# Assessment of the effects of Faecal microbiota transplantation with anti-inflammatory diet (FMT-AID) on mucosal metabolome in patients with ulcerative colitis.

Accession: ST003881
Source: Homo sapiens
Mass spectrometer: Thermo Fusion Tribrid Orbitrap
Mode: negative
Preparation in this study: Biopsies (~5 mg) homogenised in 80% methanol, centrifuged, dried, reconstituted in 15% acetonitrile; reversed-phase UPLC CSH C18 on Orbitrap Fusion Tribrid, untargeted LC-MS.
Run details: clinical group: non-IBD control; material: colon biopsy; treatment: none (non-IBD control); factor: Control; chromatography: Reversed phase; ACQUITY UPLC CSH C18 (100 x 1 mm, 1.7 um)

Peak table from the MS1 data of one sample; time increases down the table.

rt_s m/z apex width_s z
99 220.8144 1.3e4 9 -
99 296.9996 1.2e4 9 -
99 121.9439 1.1e4 32 -
99 346.0560 9.7e3 12 -
99 137.8990 9.4e3 30 -
99 145.0869 8.7e3 16 -
99 118.0508 7.2e3 27 -
99 380.0034 6.8e3 11 -
100 138.9332 5.0e4 20 -
100 272.0002 3.4e4 66 -
100 140.9303 1.8e4 16 -
100 244.0941 1.3e4 11 -
100 241.7935 1.2e4 30 -
100 148.9621 1.2e4 14 -
100 80.9829 7.5e3 14 -
102 197.8135 4.1e4 32 -
102 264.9887 3.2e4 12 -
102 224.9799 2.9e4 11 -
102 266.9466 2.6e4 11 -
102 199.8101 1.5e4 39 -
102 217.0831 1.5e4 16 -
102 200.9039 1.1e4 14 -
102 181.9175 9.9e3 25 -
102 223.8222 9.7e3 18 -
102 168.0182 8.7e3 7 -
102 172.8679 8.3e3 23 -
102 236.8577 6.9e3 20 -
104 441.6815 7.0e4 23 -
104 439.6845 6.5e4 23 -
104 197.7768 2.7e4 28 -
104 135.9019 2.7e4 43 -
104 195.7807 2.2e4 41 -
104 199.8107 1.9e4 25 -
104 216.8894 1.8e4 30 -
104 231.8538 1.7e4 25 -
104 222.8861 1.3e4 25 -
104 199.7736 1.2e4 43 -
104 226.9495 1.2e4 14 -
104 467.7158 1.1e4 20 -
104 166.8349 1.0e4 12 -
106 156.8955 7.7e4 21 -
106 197.8026 3.8e4 23 -
106 195.8059 2.7e4 34 -
106 162.8422 2.7e4 18 -
106 164.8393 2.3e4 14 -
106 351.0620 1.7e4 25 -
106 199.7994 1.6e4 39 -
106 469.7127 1.6e4 18 -
106 199.8735 1.5e4 27 -
106 158.8928 1.5e4 21 -
106 197.8150 1.4e4 46 -
106 195.8181 1.4e4 44 -
106 170.8708 1.2e4 28 -
106 316.7074 1.2e4 14 -
106 135.0351 1.1e4 12 -
106 297.7335 1.0e4 34 -
106 471.7099 9.5e3 16 -
106 197.8169 9.2e3 23 -
106 158.8466 9.1e3 27 -
106 195.8196 8.6e3 16 -
106 318.7044 8.3e3 11 -
106 170.9445 8.1e3 16 -
106 212.9702 7.8e3 12 -
106 178.8789 7.5e3 12 -
106 212.8572 7.4e3 11 -
106 198.0254 7.1e3 14 -
106 340.6836 6.8e3 11 -
107 227.8945 3.4e4 32 -
107 156.9158 2.7e4 27 -
107 197.8397 2.6e4 28 -
107 173.5384 2.5e4 18 -
107 195.8427 2.2e4 21 -
107 150.8866 2.1e4 20 -
107 96.9220 2.0e4 21 -
107 252.9458 2.0e4 14 -
107 144.8696 1.9e4 14 -
107 152.8837 1.8e4 20 -
107 199.8369 1.3e4 25 -
107 202.8025 1.3e4 46 -
107 290.9196 1.2e4 11 -
107 212.8774 1.2e4 18 -
107 288.9874 1.1e4 21 -
107 260.9775 1.0e4 23 -
107 176.8368 9.4e3 12 -
107 262.7645 8.5e3 23 -
107 275.8711 7.9e3 9 -
107 161.8423 7.3e3 16 -
107 125.0356 7.1e3 11 -
109 154.9187 8.1e4 30 -
109 288.9225 5.1e4 12 -
109 286.9255 4.6e4 12 -
109 136.0282 2.9e4 20 -
109 250.9487 2.7e4 16 -
109 192.9901 2.6e4 18 -
109 179.8421 2.2e4 20 -
109 181.0367 2.2e4 21 -
109 92.0253 1.9e4 14 -
109 273.8741 1.8e4 32 -
109 146.8667 1.6e4 16 -
109 315.8848 1.5e4 14 -
109 221.8250 1.5e4 25 -
109 281.9051 1.4e4 18 -
109 135.0486 1.2e4 12 -
109 173.0932 8.9e3 9 -
109 176.8842 8.2e3 25 -
109 254.9809 7.6e3 20 -
109 164.0353 7.6e3 25 -
111 197.8028 4.0e4 16 -
111 195.8065 2.7e4 25 -
111 164.8395 2.3e4 7 -
111 211.8309 1.7e4 41 -
111 264.0741 1.5e4 11 -
111 208.8373 1.3e4 28 -
111 361.0908 9.6e3 18 -
111 260.7675 9.3e3 12 -
111 197.8412 9.1e3 9 -
111 250.9756 7.4e3 11 -
111 172.8713 7.0e3 12 -
113 166.9243 4.9e4 34 -
113 279.9081 4.3e4 21 -
113 174.8872 2.8e4 28 -
113 248.9785 2.3e4 20 -
113 216.9095 2.0e4 138 -
113 445.6755 1.7e4 23 -
113 188.9076 1.4e4 39 -
113 165.8439 1.3e4 28 -
113 181.8374 1.2e4 34 -
113 224.8831 9.6e3 23 -
113 201.8706 7.6e3 25 -
113 132.9673 6.9e3 12 -
115 164.0120 5.9e4 12 -
115 443.6785 4.5e4 23 -
115 437.6876 3.3e4 23 -
115 247.9647 2.8e4 12 -
115 187.8737 2.2e4 11 -
115 166.0090 2.0e4 11 -
115 128.0381 1.9e4 11 -
115 232.9148 1.8e4 34 -
115 199.8995 1.5e4 36 -
115 247.9943 1.5e4 12 -
116 197.9024 5.1e4 34 -
116 275.0176 5.0e4 87 -
116 187.9910 4.7e4 12 -
116 161.8498 4.3e4 32 -
116 177.8448 3.6e4 36 -
116 163.8469 3.6e4 30 -
116 203.8444 3.2e4 34 -
116 226.0123 3.2e4 16 -
116 247.9848 2.9e4 16 -
116 91.0130 2.7e4 16 -
116 279.7672 1.7e4 28 -
116 189.8710 1.7e4 27 -
116 277.7702 1.5e4 32 -
116 262.9292 1.3e4 11 -
116 227.9606 9.8e3 25 -
116 129.0323 9.4e3 7 -
116 310.9694 8.0e3 14 -
116 270.9606 6.3e3 9 -
118 290.8741 9.1e4 12 -
118 288.1204 7.8e4 14 1
118 160.0615 5.7e4 14 -
118 104.9537 4.2e4 37 -
118 292.8711 3.3e4 12 -
118 229.8744 2.4e4 34 -
118 257.9934 2.2e4 16 -
118 252.9002 1.7e4 11 -
118 272.9579 1.4e4 12 -
118 254.8974 1.1e4 11 -
118 176.9007 8.9e3 27 -
118 300.9025 7.7e3 9 -
118 238.8710 7.1e3 16 -
118 193.0241 6.8e3 12 -
120 220.8554 9.2e4 11 -
120 185.8751 7.4e4 9 1
120 196.0228 6.7e4 18 -
120 222.8114 6.1e4 7 -
120 289.9369 6.0e4 36 -
120 219.8455 5.5e4 21 -
120 265.8511 5.3e4 30 -
120 277.8424 4.6e4 9 -
120 267.8482 3.6e4 28 -
120 231.8808 3.1e4 12 -
120 275.8799 2.7e4 35 -
120 253.8270 2.7e4 11 -
120 219.8565 2.3e4 9 -
120 219.8627 1.8e4 27 -
120 184.8787 1.5e4 12 -
120 339.8533 1.4e4 11 -
120 408.0682 1.4e4 16 -
120 341.8503 1.3e4 11 -
120 136.8944 8.5e3 25 -
120 231.8714 8.1e3 9 -
120 290.0883 7.5e3 20 -
122 278.8286 4.8e4 7 -
122 228.8460 4.5e4 9 -
122 244.8581 4.1e4 7 -
122 275.8453 3.9e4 9 -
122 263.8525 3.2e4 9 -
122 280.8256 3.2e4 7 -
122 299.8292 3.1e4 7 -
